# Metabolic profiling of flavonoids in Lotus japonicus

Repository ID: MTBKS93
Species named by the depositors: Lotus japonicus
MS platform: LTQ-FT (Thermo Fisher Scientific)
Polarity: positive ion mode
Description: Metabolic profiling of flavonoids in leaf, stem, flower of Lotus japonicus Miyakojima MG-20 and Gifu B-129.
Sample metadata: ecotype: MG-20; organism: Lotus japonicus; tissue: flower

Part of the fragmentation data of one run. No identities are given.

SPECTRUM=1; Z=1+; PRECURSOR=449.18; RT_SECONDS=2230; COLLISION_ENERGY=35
# m/z	Rel. Int. [%]
268.85	4
287.13	100
288.18	16
//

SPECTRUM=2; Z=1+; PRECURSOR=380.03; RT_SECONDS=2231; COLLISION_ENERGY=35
# m/z	Rel. Int. [%]
309.97	22
310.95	40
311.91	100
312.89	12
//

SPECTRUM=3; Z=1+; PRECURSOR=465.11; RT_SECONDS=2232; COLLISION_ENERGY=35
# m/z	Rel. Int. [%]
303.10	35
319.10	100
//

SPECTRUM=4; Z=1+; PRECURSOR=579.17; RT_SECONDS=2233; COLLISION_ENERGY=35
# m/z	Rel. Int. [%]
287.04	7
432.94	100
433.95	6
//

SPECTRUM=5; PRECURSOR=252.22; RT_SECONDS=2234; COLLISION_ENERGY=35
# m/z	Rel. Int. [%]
175.03	7
207.09	100
208.18	10
211.02	8
//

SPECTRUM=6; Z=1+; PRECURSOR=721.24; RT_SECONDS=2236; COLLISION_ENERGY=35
# m/z	Rel. Int. [%]
311.10	28
323.14	45
325.27	14
335.23	9
401.28	9
505.12	10
523.15	18
541.15	29
559.01	100
589.04	9
//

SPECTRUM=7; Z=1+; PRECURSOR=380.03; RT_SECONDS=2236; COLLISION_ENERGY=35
# m/z	Rel. Int. [%]
309.93	15
311.02	45
311.98	100
313.01	13
//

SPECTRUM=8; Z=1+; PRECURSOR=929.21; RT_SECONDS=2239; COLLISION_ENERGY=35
# m/z	Rel. Int. [%]
303.07	57
464.79	14
664.04	26
681.68	20
768.48	15
783.11	100
853.11	50
882.69	18
889.47	20
912.19	46
//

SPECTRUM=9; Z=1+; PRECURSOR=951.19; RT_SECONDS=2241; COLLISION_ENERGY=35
# m/z	Rel. Int. [%]
487.13	100
717.05	6
//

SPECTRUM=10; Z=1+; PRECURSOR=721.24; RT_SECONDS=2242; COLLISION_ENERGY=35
# m/z	Rel. Int. [%]
311.24	27
323.17	42
325.21	11
335.23	9
401.12	8
523.12	14
541.15	20
559.00	100
589.09	9
690.95	9
//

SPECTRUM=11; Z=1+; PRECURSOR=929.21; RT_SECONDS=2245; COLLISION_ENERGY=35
# m/z	Rel. Int. [%]
303.14	52
464.93	15
632.94	16
666.25	43
753.50	41
754.22	13
782.37	37
783.28	100
865.04	14
912.22	22
//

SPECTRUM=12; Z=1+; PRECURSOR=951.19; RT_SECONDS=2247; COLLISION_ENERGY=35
# m/z	Rel. Int. [%]
487.04	100
//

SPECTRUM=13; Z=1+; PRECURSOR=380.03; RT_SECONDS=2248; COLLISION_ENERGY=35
# m/z	Rel. Int. [%]
309.92	24
310.94	42
311.91	100
312.91	13
//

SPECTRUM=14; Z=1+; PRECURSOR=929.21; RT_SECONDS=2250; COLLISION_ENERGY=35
# m/z	Rel. Int. [%]
303.30	100
464.76	91
753.75	29
765.20	22
781.87	13
783.03	48
891.32	12
896.73	13
910.66	31
912.15	12
//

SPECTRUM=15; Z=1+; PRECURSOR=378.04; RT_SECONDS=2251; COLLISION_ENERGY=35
# m/z	Rel. Int. [%]
308.01	5
309.27	21
309.98	100
311.05	13
//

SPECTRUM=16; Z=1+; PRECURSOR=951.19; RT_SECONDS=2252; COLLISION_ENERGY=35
# m/z	Rel. Int. [%]
487.06	100
716.78	4
//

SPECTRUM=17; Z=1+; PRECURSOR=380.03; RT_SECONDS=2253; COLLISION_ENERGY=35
# m/z	Rel. Int. [%]
309.99	16
310.99	41
311.98	100
312.97	12
//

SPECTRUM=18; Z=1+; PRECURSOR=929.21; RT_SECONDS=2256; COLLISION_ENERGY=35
# m/z	Rel. Int. [%]
303.06	79
610.64	57
697.41	46
712.39	50
753.41	100
765.63	47
767.36	74
822.75	36
885.67	57
910.28	94
//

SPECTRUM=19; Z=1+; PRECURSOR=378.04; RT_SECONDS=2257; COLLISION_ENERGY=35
# m/z	Rel. Int. [%]
308.06	5
309.17	20
310.01	100
310.96	10
//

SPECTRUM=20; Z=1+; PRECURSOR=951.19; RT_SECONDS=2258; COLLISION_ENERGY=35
# m/z	Rel. Int. [%]
487.12	100
716.94	5
//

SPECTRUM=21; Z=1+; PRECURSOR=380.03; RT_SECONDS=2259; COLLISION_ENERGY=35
# m/z	Rel. Int. [%]
310.00	21
310.98	41
311.99	100
312.96	13
//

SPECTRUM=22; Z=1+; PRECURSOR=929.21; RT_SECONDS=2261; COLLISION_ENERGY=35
# m/z	Rel. Int. [%]
619.01	66
650.65	70
751.94	90
767.30	58
822.26	82
823.31	98
880.02	60
883.53	85
909.50	57
911.40	100
//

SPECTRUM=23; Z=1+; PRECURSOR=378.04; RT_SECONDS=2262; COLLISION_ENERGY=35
# m/z	Rel. Int. [%]
308.05	5
309.23	27
309.99	100
310.96	10
//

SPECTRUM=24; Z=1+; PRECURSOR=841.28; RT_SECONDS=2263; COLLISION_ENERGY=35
# m/z	Rel. Int. [%]
287.13	95
432.99	100
//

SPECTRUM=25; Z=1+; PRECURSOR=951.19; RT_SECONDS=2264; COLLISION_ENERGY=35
# m/z	Rel. Int. [%]
487.07	100
717.10	7
//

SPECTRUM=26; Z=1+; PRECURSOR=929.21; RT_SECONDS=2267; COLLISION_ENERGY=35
# m/z	Rel. Int. [%]
693.07	65
753.49	69
764.98	100
822.50	76
855.47	58
881.96	60
897.33	70
909.61	68
910.50	56
911.47	64
//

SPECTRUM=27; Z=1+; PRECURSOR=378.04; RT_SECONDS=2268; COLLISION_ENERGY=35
# m/z	Rel. Int. [%]
308.03	4
309.24	25
309.98	100
310.98	13
//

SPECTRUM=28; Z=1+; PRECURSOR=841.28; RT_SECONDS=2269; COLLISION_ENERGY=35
# m/z	Rel. Int. [%]
287.14	99
433.00	100
//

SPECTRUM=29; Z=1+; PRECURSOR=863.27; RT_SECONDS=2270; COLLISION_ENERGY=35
# m/z	Rel. Int. [%]
431.25	21
717.20	100
718.18	31
719.24	4
//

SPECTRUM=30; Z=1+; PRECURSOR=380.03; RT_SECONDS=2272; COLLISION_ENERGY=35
# m/z	Rel. Int. [%]
310.01	19
311.02	44
311.98	100
312.99	13
//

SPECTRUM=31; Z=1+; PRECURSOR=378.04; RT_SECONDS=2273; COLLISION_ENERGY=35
# m/z	Rel. Int. [%]
307.93	5
308.97	16
309.94	100
310.90	14
//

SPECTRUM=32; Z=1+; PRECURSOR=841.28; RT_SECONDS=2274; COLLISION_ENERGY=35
# m/z	Rel. Int. [%]
287.14	88
433.03	100
695.08	5
//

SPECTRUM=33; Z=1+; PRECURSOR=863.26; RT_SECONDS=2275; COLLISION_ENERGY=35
# m/z	Rel. Int. [%]
431.13	24
432.11	4
717.22	100
718.20	34
719.19	5
//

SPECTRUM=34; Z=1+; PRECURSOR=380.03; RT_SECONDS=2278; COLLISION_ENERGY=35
# m/z	Rel. Int. [%]
309.97	16
311.03	40
311.97	100
313.09	11
//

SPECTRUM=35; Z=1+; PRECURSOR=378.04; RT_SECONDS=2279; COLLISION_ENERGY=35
# m/z	Rel. Int. [%]
309.21	23
310.00	100
310.97	15
//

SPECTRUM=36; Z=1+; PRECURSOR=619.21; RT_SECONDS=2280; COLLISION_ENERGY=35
# m/z	Rel. Int. [%]
341.18	58
353.14	100
355.15	36
365.20	11
371.00	30
431.22	11
441.39	11
553.08	24
571.00	30
589.00	93
//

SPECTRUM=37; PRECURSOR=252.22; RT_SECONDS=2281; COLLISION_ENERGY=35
# m/z	Rel. Int. [%]
175.12	5
207.02	100
208.10	8
211.04	8
//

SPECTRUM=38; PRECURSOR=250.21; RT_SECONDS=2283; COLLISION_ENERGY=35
# m/z	Rel. Int. [%]
100.98	7
115.01	31
117.04	13
172.98	100
174.00	10
174.95	8
230.90	5
//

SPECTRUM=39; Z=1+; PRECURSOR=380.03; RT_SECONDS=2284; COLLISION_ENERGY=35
# m/z	Rel. Int. [%]
310.00	23
311.08	54
311.98	100
312.95	12
//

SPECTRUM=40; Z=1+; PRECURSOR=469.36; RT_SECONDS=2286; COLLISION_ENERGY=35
# m/z	Rel. Int. [%]
235.25	52
303.06	26
304.12	56
305.04	74
306.06	100
307.10	22
396.07	33
450.03	39
451.04	42
452.17	31
//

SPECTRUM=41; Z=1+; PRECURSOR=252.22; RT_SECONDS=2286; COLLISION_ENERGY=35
# m/z	Rel. Int. [%]
175.03	7
195.08	4
207.03	100
208.18	8
211.05	10
//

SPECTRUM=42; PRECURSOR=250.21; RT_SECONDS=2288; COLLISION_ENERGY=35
# m/z	Rel. Int. [%]
100.89	6
114.96	31
117.04	11
173.01	100
174.03	8
175.01	8
230.99	5
//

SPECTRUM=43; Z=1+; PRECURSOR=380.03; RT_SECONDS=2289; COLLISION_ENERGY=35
# m/z	Rel. Int. [%]
310.01	19
311.01	44
311.98	100
312.95	13
//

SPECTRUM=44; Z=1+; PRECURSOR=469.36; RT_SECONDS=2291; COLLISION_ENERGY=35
# m/z	Rel. Int. [%]
235.11	68
303.07	36
304.04	51
305.13	66
306.15	100
307.13	33
424.11	32
427.15	55
451.09	54
452.14	39
//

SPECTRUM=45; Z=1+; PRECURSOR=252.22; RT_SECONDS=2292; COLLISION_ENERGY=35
# m/z	Rel. Int. [%]
175.16	7
207.04	100
208.14	10
211.03	10
//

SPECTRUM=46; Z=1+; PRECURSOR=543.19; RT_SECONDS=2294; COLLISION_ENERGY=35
# m/z	Rel. Int. [%]
185.14	30
309.11	100
382.25	16
461.27	21
482.39	16
499.27	45
500.29	17
509.66	15
513.33	15
525.43	25
//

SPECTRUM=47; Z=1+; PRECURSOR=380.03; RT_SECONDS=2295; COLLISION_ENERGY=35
# m/z	Rel. Int. [%]
309.95	26
310.94	42
311.93	100
312.93	13
//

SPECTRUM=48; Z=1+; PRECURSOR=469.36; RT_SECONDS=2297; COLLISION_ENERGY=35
# m/z	Rel. Int. [%]
235.23	73
303.15	26
304.05	50
305.08	74
306.18	100
433.11	36
450.46	46
451.16	56
452.18	28
453.20	32
//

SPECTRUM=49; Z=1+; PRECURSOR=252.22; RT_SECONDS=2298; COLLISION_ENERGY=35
# m/z	Rel. Int. [%]
175.09	5
207.08	100
208.10	7
211.00	12
//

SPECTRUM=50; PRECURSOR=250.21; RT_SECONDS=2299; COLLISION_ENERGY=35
# m/z	Rel. Int. [%]
100.97	5
114.97	32
117.07	11
173.03	100
174.05	11
175.01	9
230.92	5
//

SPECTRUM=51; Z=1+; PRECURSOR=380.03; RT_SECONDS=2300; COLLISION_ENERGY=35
# m/z	Rel. Int. [%]
309.91	14
310.92	44
311.90	100
313.01	14
//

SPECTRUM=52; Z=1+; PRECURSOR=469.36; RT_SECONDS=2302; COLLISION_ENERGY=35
# m/z	Rel. Int. [%]
235.22	51
304.07	15
305.14	50
306.17	100
307.25	29
423.08	21
425.13	24
450.35	21
451.22	44
453.30	17
//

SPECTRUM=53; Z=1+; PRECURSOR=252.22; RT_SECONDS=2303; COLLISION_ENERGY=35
# m/z	Rel. Int. [%]
175.00	8
194.98	4
206.35	15
207.10	100
208.13	10
211.14	11
//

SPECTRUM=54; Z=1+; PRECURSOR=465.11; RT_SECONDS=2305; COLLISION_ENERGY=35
# m/z	Rel. Int. [%]
303.15	100
333.17	37
//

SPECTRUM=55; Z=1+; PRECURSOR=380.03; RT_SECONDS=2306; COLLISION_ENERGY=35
# m/z	Rel. Int. [%]
309.94	22
310.93	43
311.93	100
312.97	13
//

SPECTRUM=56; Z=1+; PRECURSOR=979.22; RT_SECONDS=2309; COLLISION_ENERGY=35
# m/z	Rel. Int. [%]
501.10	100
//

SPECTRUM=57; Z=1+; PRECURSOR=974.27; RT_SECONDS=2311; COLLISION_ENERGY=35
# m/z	Rel. Int. [%]
501.11	100
810.48	20
811.43	12
832.57	16
842.01	14
875.70	13
885.46	15
954.27	29
955.22	34
956.30	24
//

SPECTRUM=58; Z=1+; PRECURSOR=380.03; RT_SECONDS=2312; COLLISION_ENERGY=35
# m/z	Rel. Int. [%]
309.91	19
310.97	46
311.97	100
313.10	11
//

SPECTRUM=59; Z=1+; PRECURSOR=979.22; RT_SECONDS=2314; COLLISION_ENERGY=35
# m/z	Rel. Int. [%]
501.09	100
//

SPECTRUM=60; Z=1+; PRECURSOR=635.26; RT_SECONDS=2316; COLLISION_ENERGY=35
# m/z	Rel. Int. [%]
211.18	27
423.15	6
440.94	6
458.90	100
473.13	4
//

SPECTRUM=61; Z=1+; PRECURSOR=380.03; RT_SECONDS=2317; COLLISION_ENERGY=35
# m/z	Rel. Int. [%]
310.02	21
310.98	43
311.94	100
312.92	13
//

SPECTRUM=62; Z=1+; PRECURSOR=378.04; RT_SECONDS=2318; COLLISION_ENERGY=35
# m/z	Rel. Int. [%]
308.05	5
308.98	16
309.93	100
310.99	14
//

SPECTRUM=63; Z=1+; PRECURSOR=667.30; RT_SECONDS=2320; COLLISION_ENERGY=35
# m/z	Rel. Int. [%]
452.10	16
478.19	11
495.99	10
510.12	89
511.12	23
617.11	10
631.14	8
635.20	100
636.22	33
649.15	5
//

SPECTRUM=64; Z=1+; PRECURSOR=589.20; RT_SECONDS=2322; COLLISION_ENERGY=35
# m/z	Rel. Int. [%]
311.13	31
323.17	39
335.14	7
401.13	7
419.07	6
505.06	9
523.06	21
541.08	25
559.04	100
560.11	7
//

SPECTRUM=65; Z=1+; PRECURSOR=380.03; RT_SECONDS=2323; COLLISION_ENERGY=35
# m/z	Rel. Int. [%]
309.95	19
310.99	44
311.97	100
313.04	12
//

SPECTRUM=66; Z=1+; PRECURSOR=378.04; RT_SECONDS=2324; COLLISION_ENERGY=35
# m/z	Rel. Int. [%]
307.96	4
309.12	23
309.94	100
310.97	13
//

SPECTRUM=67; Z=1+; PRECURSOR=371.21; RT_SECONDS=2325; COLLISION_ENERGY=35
# m/z	Rel. Int. [%]
191.28	23
209.02	100
259.03	5
327.11	43
352.21	4
353.21	9
//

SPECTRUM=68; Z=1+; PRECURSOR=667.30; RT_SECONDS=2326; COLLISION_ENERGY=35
# m/z	Rel. Int. [%]
337.25	5
452.17	13
478.07	11
495.98	7
510.12	70
511.17	16
617.12	6
631.12	7
635.24	100
636.21	30
//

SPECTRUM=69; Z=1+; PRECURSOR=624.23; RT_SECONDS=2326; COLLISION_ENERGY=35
# m/z	Rel. Int. [%]
311.12	8
323.19	7
360.93	6
506.67	15
523.17	14
541.05	17
559.03	68
560.10	6
588.85	100
589.93	8
//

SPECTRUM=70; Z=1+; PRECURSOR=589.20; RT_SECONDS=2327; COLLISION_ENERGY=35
# m/z	Rel. Int. [%]
311.10	26
323.11	29
335.30	6
347.24	6
401.16	8
505.09	10
523.06	25
541.06	25
559.07	100
560.05	6
//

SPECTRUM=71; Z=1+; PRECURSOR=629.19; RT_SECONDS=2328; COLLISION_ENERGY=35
# m/z	Rel. Int. [%]
543.22	12
544.28	5
567.17	13
568.27	4
581.17	9
585.19	100
586.17	26
599.24	5
611.10	73
612.12	19
//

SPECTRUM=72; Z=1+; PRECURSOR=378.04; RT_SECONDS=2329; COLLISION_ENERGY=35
# m/z	Rel. Int. [%]
307.94	5
309.26	32
309.96	100
310.90	15
//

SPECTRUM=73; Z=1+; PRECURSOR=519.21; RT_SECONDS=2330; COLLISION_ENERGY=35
# m/z	Rel. Int. [%]
233.01	11
251.06	19
325.12	55
338.26	8
343.03	100
367.12	8
373.16	13
483.08	16
500.54	12
501.16	47
//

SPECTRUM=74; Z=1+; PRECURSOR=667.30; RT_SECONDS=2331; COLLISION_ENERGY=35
# m/z	Rel. Int. [%]
452.22	17
478.02	13
495.96	8
510.10	79
511.14	18
617.13	10
631.09	8
635.18	100
636.24	33
649.09	6
//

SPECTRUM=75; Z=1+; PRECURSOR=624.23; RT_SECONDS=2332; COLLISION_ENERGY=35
# m/z	Rel. Int. [%]
311.12	11
323.10	7
506.71	7
523.05	15
541.05	18
559.02	83
560.13	12
588.37	12
588.98	100
589.94	11
//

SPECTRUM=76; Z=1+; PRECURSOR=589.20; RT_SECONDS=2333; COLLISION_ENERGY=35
# m/z	Rel. Int. [%]
311.14	30
323.14	33
335.15	8
401.23	7
419.20	5
505.14	9
523.05	26
541.09	25
559.04	100
560.03	7
//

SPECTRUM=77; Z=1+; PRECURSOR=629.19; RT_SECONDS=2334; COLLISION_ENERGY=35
# m/z	Rel. Int. [%]
543.20	18
555.24	5
567.21	13
568.28	5
581.14	8
585.16	100
586.18	33
599.06	6
611.12	93
612.18	24
//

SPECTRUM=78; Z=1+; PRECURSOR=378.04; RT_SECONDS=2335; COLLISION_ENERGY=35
# m/z	Rel. Int. [%]
308.04	5
309.15	20
309.96	100
311.08	12
//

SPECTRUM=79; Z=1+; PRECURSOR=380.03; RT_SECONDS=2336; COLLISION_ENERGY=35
# m/z	Rel. Int. [%]
310.01	17
311.02	43
312.00	100
312.95	13
//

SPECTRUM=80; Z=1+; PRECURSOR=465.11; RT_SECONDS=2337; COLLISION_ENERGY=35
# m/z	Rel. Int. [%]
303.14	6
333.11	100
334.11	8
//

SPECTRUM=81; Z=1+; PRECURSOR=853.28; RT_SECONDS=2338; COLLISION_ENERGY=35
# m/z	Rel. Int. [%]
287.08	99
432.95	100
//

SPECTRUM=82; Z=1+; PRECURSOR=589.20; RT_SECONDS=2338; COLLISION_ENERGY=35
# m/z	Rel. Int. [%]
311.07	35
323.14	35
347.17	6
401.31	9
419.18	8
505.15	10
523.08	26
541.09	29
559.07	100
560.12	7
//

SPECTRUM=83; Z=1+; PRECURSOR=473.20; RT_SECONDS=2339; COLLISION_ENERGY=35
# m/z	Rel. Int. [%]
149.07	10
167.02	11
179.22	14
189.18	4
207.16	36
225.05	100
436.59	4
437.21	11
455.01	20
//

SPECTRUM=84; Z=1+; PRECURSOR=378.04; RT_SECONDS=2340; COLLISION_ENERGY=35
# m/z	Rel. Int. [%]
307.92	4
309.14	22
309.94	100
310.92	14
//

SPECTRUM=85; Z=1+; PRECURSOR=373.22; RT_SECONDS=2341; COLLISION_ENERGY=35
# m/z	Rel. Int. [%]
119.08	4
135.13	6
175.20	7
193.08	11
211.07	100
327.09	14
//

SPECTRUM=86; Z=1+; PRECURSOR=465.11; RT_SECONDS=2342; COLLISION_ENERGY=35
# m/z	Rel. Int. [%]
333.10	100
334.06	8
//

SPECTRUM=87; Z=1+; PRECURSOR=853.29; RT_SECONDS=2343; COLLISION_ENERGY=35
# m/z	Rel. Int. [%]
287.17	86
433.01	100
707.03	4
//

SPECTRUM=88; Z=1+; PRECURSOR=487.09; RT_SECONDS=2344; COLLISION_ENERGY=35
# m/z	Rel. Int. [%]
155.07	5
354.10	4
355.03	100
355.98	10
//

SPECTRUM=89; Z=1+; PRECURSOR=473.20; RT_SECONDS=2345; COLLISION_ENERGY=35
# m/z	Rel. Int. [%]
147.19	4
149.13	9
166.93	10
179.20	16
207.09	38
224.57	10
225.19	100
231.02	4
437.13	13
455.02	33
//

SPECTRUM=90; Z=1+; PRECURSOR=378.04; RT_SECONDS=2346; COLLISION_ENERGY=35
# m/z	Rel. Int. [%]
308.05	6
309.20	24
310.00	100
310.99	12
//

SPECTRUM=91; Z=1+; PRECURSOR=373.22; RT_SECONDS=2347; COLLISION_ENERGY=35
# m/z	Rel. Int. [%]
135.08	5
175.17	6
193.22	9
211.09	100
327.17	9
//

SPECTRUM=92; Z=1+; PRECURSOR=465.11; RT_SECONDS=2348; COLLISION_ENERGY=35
# m/z	Rel. Int. [%]
333.13	100
334.13	9
//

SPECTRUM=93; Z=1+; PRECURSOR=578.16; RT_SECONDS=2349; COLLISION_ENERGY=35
# m/z	Rel. Int. [%]
287.17	22
297.92	69
367.28	58
415.04	46
416.11	22
431.06	20
432.95	100
504.78	40
536.91	31
547.20	22
//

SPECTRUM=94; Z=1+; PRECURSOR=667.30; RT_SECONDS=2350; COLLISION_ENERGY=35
# m/z	Rel. Int. [%]
452.22	13
495.97	4
510.08	10
617.21	4
635.13	100
636.27	31
//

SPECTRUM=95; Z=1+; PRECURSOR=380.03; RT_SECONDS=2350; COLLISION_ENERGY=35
# m/z	Rel. Int. [%]
309.97	17
311.03	40
311.97	100
312.96	11
//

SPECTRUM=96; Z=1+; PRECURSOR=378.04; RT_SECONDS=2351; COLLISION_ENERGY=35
# m/z	Rel. Int. [%]
308.02	4
308.97	14
309.94	100
310.98	13
//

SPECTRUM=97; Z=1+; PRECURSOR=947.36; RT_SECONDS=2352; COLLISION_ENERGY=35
# m/z	Rel. Int. [%]
473.90	20
551.04	19
592.51	16
664.88	20
665.76	45
666.98	100
802.64	14
927.88	13
929.79	13
931.91	13
//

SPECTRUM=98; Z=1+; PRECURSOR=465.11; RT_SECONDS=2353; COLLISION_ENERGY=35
# m/z	Rel. Int. [%]
333.08	100
334.05	7
//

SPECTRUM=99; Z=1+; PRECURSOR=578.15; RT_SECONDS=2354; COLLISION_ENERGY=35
# m/z	Rel. Int. [%]
297.95	57
367.33	44
415.04	100
416.14	35
431.04	28
433.00	66
532.27	34
547.31	24
549.05	37
569.39	22
//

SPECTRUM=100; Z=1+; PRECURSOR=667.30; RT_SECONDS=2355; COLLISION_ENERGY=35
# m/z	Rel. Int. [%]
452.23	11
510.09	11
617.19	5
635.22	100
636.22	31
//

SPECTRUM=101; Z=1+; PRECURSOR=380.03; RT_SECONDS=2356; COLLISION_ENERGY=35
# m/z	Rel. Int. [%]
309.92	15
310.96	39
311.95	100
312.98	14
//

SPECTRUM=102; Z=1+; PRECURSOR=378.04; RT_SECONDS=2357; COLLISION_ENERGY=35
# m/z	Rel. Int. [%]
308.02	5
308.97	13
309.94	100
310.98	12
//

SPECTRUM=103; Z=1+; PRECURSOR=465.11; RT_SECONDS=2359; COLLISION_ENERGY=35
# m/z	Rel. Int. [%]
303.11	11
333.08	100
333.97	7
//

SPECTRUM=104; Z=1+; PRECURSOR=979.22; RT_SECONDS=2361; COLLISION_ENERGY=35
# m/z	Rel. Int. [%]
501.02	100
502.14	5
//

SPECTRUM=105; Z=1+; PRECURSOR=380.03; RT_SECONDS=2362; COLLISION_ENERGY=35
# m/z	Rel. Int. [%]
310.02	19
311.10	51
312.00	100
313.00	11
//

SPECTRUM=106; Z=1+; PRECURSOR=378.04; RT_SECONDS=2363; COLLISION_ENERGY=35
# m/z	Rel. Int. [%]
308.02	4
308.98	16
309.96	100
311.09	9
//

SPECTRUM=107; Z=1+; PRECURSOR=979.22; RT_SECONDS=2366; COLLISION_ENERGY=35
# m/z	Rel. Int. [%]
501.08	100
//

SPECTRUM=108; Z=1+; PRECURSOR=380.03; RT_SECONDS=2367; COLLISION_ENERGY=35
# m/z	Rel. Int. [%]
310.01	14
311.02	45
311.98	100
312.98	12
//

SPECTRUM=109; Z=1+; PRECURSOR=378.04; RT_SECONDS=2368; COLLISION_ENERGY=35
# m/z	Rel. Int. [%]
308.05	4
309.24	23
309.98	100
310.99	11
//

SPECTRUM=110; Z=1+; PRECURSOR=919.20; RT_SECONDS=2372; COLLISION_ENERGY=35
# m/z	Rel. Int. [%]
471.09	100
//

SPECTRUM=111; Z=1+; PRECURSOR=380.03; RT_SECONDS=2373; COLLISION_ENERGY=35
# m/z	Rel. Int. [%]
310.03	26
310.99	45
311.99	100
312.95	13
//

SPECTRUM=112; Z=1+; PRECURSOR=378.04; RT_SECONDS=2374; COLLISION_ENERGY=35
# m/z	Rel. Int. [%]
307.98	5
309.27	29
309.97	100
311.08	13
//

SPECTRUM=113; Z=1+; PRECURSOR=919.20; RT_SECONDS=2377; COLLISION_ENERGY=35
# m/z	Rel. Int. [%]
471.09	100
//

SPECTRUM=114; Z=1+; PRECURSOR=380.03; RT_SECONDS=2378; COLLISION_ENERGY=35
# m/z	Rel. Int. [%]
310.02	16
311.02	42
311.99	100
313.09	11
//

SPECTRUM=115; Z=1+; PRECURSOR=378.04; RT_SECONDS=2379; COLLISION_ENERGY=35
# m/z	Rel. Int. [%]
307.91	5
309.24	28
309.99	100
310.93	13
//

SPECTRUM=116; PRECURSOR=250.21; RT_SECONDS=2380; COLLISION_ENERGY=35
# m/z	Rel. Int. [%]
101.06	6
114.98	30
117.07	14
173.01	100
174.03	11
175.10	7
230.97	4
//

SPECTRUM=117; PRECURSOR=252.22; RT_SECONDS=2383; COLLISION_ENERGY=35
# m/z	Rel. Int. [%]
175.12	8
207.08	100
208.19	9
211.05	8
233.14	5
//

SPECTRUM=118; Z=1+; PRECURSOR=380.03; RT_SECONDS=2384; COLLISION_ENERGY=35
# m/z	Rel. Int. [%]
309.96	24
310.96	41
311.92	100
312.94	12
//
